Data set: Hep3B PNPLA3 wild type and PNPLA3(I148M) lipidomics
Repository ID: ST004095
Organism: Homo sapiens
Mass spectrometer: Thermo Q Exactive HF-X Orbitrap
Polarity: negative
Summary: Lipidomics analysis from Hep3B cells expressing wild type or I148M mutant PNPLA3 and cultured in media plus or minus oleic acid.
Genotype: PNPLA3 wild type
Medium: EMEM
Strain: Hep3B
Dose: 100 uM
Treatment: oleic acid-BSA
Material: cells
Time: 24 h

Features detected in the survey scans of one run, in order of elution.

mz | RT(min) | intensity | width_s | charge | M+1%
553.5019 | 20.50 | 4.2e4 | 12 | - | -
587.4713 | 20.50 | 4.0e4 | 30 | - | -
402.9845 | 20.51 | 1.4e5 | 20 | - | -
667.6242 | 20.51 | 8.4e4 | 11 | - | -
468.8963 | 20.51 | 8.0e4 | 18 | - | -
230.9313 | 20.51 | 6.2e4 | 21 | - | -
583.5303 | 20.53 | 2.3e5 | 22 | - | -
374.9065 | 20.53 | 9.4e4 | 19 | - | -
513.4514 | 20.53 | 9.2e4 | 22 | - | -
588.8979 | 20.53 | 8.0e4 | 8 | - | -
569.5140 | 20.53 | 6.9e4 | 22 | - | -
1029.8722 | 20.53 | 5.7e4 | 22 | - | -
511.4732 | 20.53 | 4.9e4 | 18 | - | -
352.9882 | 20.53 | 4.2e4 | 8 | - | -
645.1507 | 20.53 | 4.0e4 | 26 | - | -
504.9363 | 20.54 | 2.4e5 | 10 | - | -
701.5838 | 20.54 | 1.2e5 | 21 | - | -
538.9594 | 20.54 | 7.6e4 | 10 | - | -
214.4814 | 20.54 | 7.3e4 | 13 | - | -
333.9379 | 20.54 | 6.6e4 | 18 | - | -
248.7128 | 20.54 | 5.1e4 | 20 | - | -
499.4353 | 20.56 | 2.4e5 | 22 | 1 | 45
609.5585 | 20.56 | 8.8e4 | 22 | - | -
396.9676 | 20.56 | 5.3e4 | 20 | - | -
744.5980 | 20.56 | 5.0e4 | 22 | - | -
369.9647 | 20.56 | 4.0e4 | 17 | - | -
737.5803 | 20.56 | 4.0e4 | 15 | - | -
527.4667 | 20.57 | 3.8e5 | 22 | - | -
555.4984 | 20.57 | 3.0e5 | 22 | - | -
1005.8133 | 20.57 | 2.7e5 | 5 | 1 | 68
286.0268 | 20.57 | 2.3e5 | 21 | - | -
267.0099 | 20.57 | 1.8e5 | 22 | - | -
611.5617 | 20.57 | 1.8e5 | 21 | 1 | 41
204.9699 | 20.57 | 1.7e5 | 22 | - | -
220.8772 | 20.57 | 1.4e5 | 22 | - | -
430.0690 | 20.57 | 8.2e4 | 22 | - | -
541.4827 | 20.57 | 7.9e4 | 22 | - | -
713.6204 | 20.57 | 6.1e4 | 18 | 1 | 70
471.4041 | 20.57 | 5.6e4 | 22 | - | -
273.9802 | 20.57 | 5.3e4 | 19 | - | -
625.5764 | 20.57 | 4.6e4 | 20 | - | -
529.4719 | 20.57 | 4.2e4 | 14 | - | -
202.9284 | 20.59 | 3.8e5 | 22 | - | -
639.5931 | 20.59 | 1.0e5 | 22 | 1 | 57
204.9399 | 20.59 | 8.4e4 | 21 | - | -
296.8929 | 20.59 | 7.4e4 | 19 | - | -
280.8984 | 20.59 | 5.1e4 | 20 | - | -
695.6547 | 20.59 | 4.9e4 | 21 | - | -
979.7965 | 20.60 | 1.3e5 | 6 | 1 | 72
581.5273 | 20.60 | 8.9e4 | 22 | 1 | 39
956.8653 | 20.60 | 7.3e4 | 6 | 1 | 94
930.8489 | 20.60 | 6.7e4 | 5 | 1 | 64
440.4189 | 20.60 | 6.4e4 | 25 | - | -
202.9391 | 20.60 | 5.4e4 | 21 | - | -
736.5846 | 20.60 | 4.9e4 | 19 | - | -
793.6291 | 20.60 | 4.6e4 | 15 | - | -
723.6856 | 20.60 | 4.5e4 | 20 | - | -
582.8806 | 20.60 | 4.4e4 | 16 | - | -
385.9387 | 20.62 | 2.7e5 | 20 | - | -
709.6461 | 20.62 | 1.4e5 | 22 | - | -
731.6220 | 20.62 | 1.1e5 | 22 | - | -
656.8850 | 20.62 | 8.9e4 | 10 | - | -
470.9720 | 20.62 | 8.6e4 | 18 | - | -
234.9293 | 20.62 | 7.8e4 | 21 | - | -
622.6225 | 20.62 | 7.5e4 | 25 | - | -
436.9492 | 20.62 | 6.9e4 | 19 | - | -
371.9009 | 20.62 | 6.8e4 | 22 | - | -
248.9886 | 20.62 | 6.7e4 | 18 | - | -
430.9281 | 20.62 | 6.4e4 | 21 | - | -
522.9143 | 20.62 | 5.7e4 | 17 | - | -
368.8894 | 20.62 | 5.1e4 | 18 | - | -
668.6266 | 20.62 | 4.9e4 | 21 | - | -
453.9258 | 20.62 | 4.5e4 | 18 | - | -
932.8612 | 20.62 | 4.4e4 | 6 | - | -
486.4228 | 20.62 | 4.3e4 | 23 | - | -
597.5462 | 20.62 | 4.1e4 | 19 | - | -
239.1289 | 20.62 | 4.0e4 | 20 | - | -
958.8805 | 20.63 | 1.9e5 | 4 | 1 | 53
248.9362 | 20.63 | 5.7e4 | 5 | - | -
265.9376 | 20.63 | 4.6e4 | 25 | - | -
396.8910 | 20.63 | 4.3e4 | 22 | - | -
587.4721 | 20.63 | 4.2e4 | 4 | - | -
580.5756 | 20.63 | 4.1e4 | 4 | - | -
249.0275 | 20.65 | 7.9e4 | 5 | - | -
375.0669 | 20.65 | 4.0e4 | 6 | - | -
953.7816 | 20.68 | 2.8e5 | 4 | 1 | 67
919.7536 | 20.68 | 7.3e4 | 6 | 1 | 70
299.0262 | 20.68 | 6.3e4 | 10 | - | -
217.0002 | 20.68 | 5.7e4 | 9 | - | -
257.0517 | 20.68 | 5.0e4 | 9 | - | -
1814.5616 | 20.69 | 6.0e4 | 4 | 1 | 109
336.9416 | 20.74 | 1.1e5 | 12 | - | -
215.0045 | 20.74 | 7.6e4 | 12 | - | -
404.9289 | 20.77 | 1.2e5 | 16 | - | -
225.0072 | 20.77 | 1.2e5 | 11 | - | -
893.7374 | 20.77 | 4.8e4 | 6 | 1 | 49
268.9543 | 20.77 | 4.0e4 | 24 | - | -
955.7970 | 20.78 | 2.8e5 | 5 | 1 | 65
851.7351 | 20.78 | 9.2e4 | 4 | 1 | 64
225.8969 | 20.80 | 4.0e4 | 29 | - | -
227.9665 | 20.80 | 3.9e4 | 12 | - | -
310.9310 | 20.83 | 3.6e5 | 16 | - | -
348.9540 | 20.83 | 1.2e5 | 19 | - | -
371.9010 | 20.83 | 6.5e4 | 15 | - | -
330.9934 | 20.83 | 5.9e4 | 16 | - | -
981.8121 | 20.83 | 5.3e4 | 10 | - | -
280.9665 | 20.83 | 4.6e4 | 17 | - | -
1456.0236 | 20.83 | 4.3e4 | 12 | - | -
356.1439 | 20.83 | 4.1e4 | 13 | - | -
506.9819 | 20.83 | 3.9e4 | 18 | - | -
378.9183 | 20.84 | 2.9e5 | 19 | - | -
334.9972 | 20.84 | 1.9e5 | 19 | - | -
286.0268 | 20.84 | 1.9e5 | 20 | - | -
457.3883 | 20.84 | 7.1e4 | 20 | - | -
240.9285 | 20.84 | 4.2e4 | 19 | - | -
300.9751 | 20.86 | 2.0e5 | 258 | - | -
249.0364 | 20.86 | 1.3e5 | 5 | - | -
298.9573 | 20.86 | 6.7e4 | 13 | - | -
218.8776 | 20.86 | 6.7e4 | 14 | - | -
367.9606 | 20.86 | 6.1e4 | 19 | - | -
430.9277 | 20.86 | 5.6e4 | 14 | - | -
215.1285 | 20.86 | 4.3e4 | 60 | - | -
486.4229 | 20.86 | 4.0e4 | 17 | - | -
583.5302 | 20.87 | 2.3e5 | 20 | - | -
522.9145 | 20.87 | 6.1e4 | 15 | - | -
498.9163 | 20.87 | 4.0e4 | 14 | - | -
230.9859 | 20.87 | 3.9e4 | 22 | - | -
229.9370 | 20.87 | 3.9e4 | 71 | - | -
692.7013 | 20.87 | 3.8e4 | 9 | - | -
556.5014 | 20.89 | 1.4e5 | 19 | - | -
250.1083 | 20.89 | 1.1e5 | 19 | - | -
247.8199 | 20.89 | 1.1e5 | 16 | - | -
442.8938 | 20.89 | 9.7e4 | 16 | - | -
500.4387 | 20.89 | 9.5e4 | 21 | - | -
248.9361 | 20.89 | 8.4e4 | 15 | - | -
1007.8289 | 20.89 | 7.6e4 | 6 | 1 | 54
640.5956 | 20.89 | 6.0e4 | 19 | - | -
636.6383 | 20.89 | 5.8e4 | 21 | - | -
308.9160 | 20.89 | 5.6e4 | 17 | - | -
471.4041 | 20.89 | 5.4e4 | 21 | - | -
541.4835 | 20.90 | 1.0e5 | 20 | - | -
248.9273 | 20.90 | 5.7e4 | 15 | - | -
221.1543 | 20.90 | 4.8e4 | 37 | - | -
271.2281 | 20.90 | 4.6e4 | 52 | - | -
420.9058 | 20.90 | 4.1e4 | 14 | - | -
608.6070 | 20.90 | 4.1e4 | 20 | - | -
402.9845 | 20.92 | 1.9e5 | 19 | - | -
435.8939 | 20.92 | 5.5e4 | 16 | - | -
368.8892 | 20.92 | 5.3e4 | 17 | - | -
396.9675 | 20.92 | 4.1e4 | 15 | - | -
439.8882 | 20.92 | 4.0e4 | 12 | - | -
238.9316 | 20.93 | 1.7e5 | 19 | - | -
332.9219 | 20.93 | 1.3e5 | 15 | - | -
430.0689 | 20.93 | 7.6e4 | 20 | - | -
248.9930 | 20.93 | 6.7e4 | 19 | - | -
650.6541 | 20.93 | 5.9e4 | 39 | - | -
407.1687 | 20.93 | 5.7e4 | 19 | - | -
943.7972 | 20.93 | 4.4e4 | 4 | - | -
460.1185 | 20.93 | 4.2e4 | 10 | - | -
300.9019 | 20.93 | 3.8e4 | 16 | - | -
248.9481 | 20.94 | 2.7e5 | 14 | - | -
536.8838 | 20.94 | 1.7e5 | 17 | - | -
635.6347 | 20.94 | 1.3e5 | 22 | - | -
695.6546 | 20.94 | 6.9e4 | 17 | - | -
265.9505 | 20.94 | 5.1e4 | 18 | - | -
387.1023 | 20.94 | 4.5e4 | 14 | - | -
248.9450 | 20.96 | 2.6e5 | 16 | - | -
204.9699 | 20.96 | 1.9e5 | 14 | - | -
400.9092 | 20.96 | 1.5e5 | 18 | - | -
464.9550 | 20.96 | 4.6e4 | 10 | - | -
488.8933 | 20.96 | 4.2e4 | 14 | - | -
330.0359 | 20.96 | 3.9e4 | 19 | - | -
482.3359 | 20.96 | 3.9e4 | 15 | - | -
555.4985 | 20.97 | 3.2e5 | 20 | - | -
249.0308 | 20.97 | 2.3e5 | 18 | - | -
611.5617 | 20.97 | 1.9e5 | 19 | 1 | 40
374.9066 | 20.97 | 1.3e5 | 17 | - | -
248.9797 | 20.97 | 1.0e5 | 17 | - | -
214.4848 | 20.97 | 8.8e4 | 20 | - | -
280.8983 | 20.97 | 6.3e4 | 19 | - | -
369.9648 | 20.97 | 5.7e4 | 16 | - | -
328.9804 | 20.97 | 4.5e4 | 19 | - | -
446.9057 | 20.99 | 1.8e5 | 18 | - | -
468.8964 | 20.99 | 1.1e5 | 18 | - | -
333.9380 | 20.99 | 8.8e4 | 17 | - | -
582.8805 | 20.99 | 7.3e4 | 10 | - | -
569.5141 | 20.99 | 6.7e4 | 19 | 1 | 46
357.0112 | 20.99 | 6.0e4 | 35 | - | -
248.7136 | 20.99 | 4.7e4 | 11 | - | -
504.9364 | 21.00 | 2.9e5 | 17 | 1 | 12
306.9189 | 21.00 | 1.9e5 | 18 | - | -
248.8910 | 21.00 | 1.5e5 | 5 | - | -
470.9719 | 21.00 | 1.2e5 | 17 | - | -
639.5931 | 21.00 | 1.1e5 | 19 | - | -
296.8930 | 21.00 | 9.4e4 | 18 | - | -
273.9804 | 21.00 | 7.0e4 | 11 | - | -
401.9254 | 21.00 | 6.2e4 | 16 | - | -
392.9560 | 21.00 | 4.7e4 | 16 | - | -
376.9037 | 21.00 | 4.6e4 | 16 | - | -
556.8806 | 21.00 | 4.1e4 | 14 | - | -
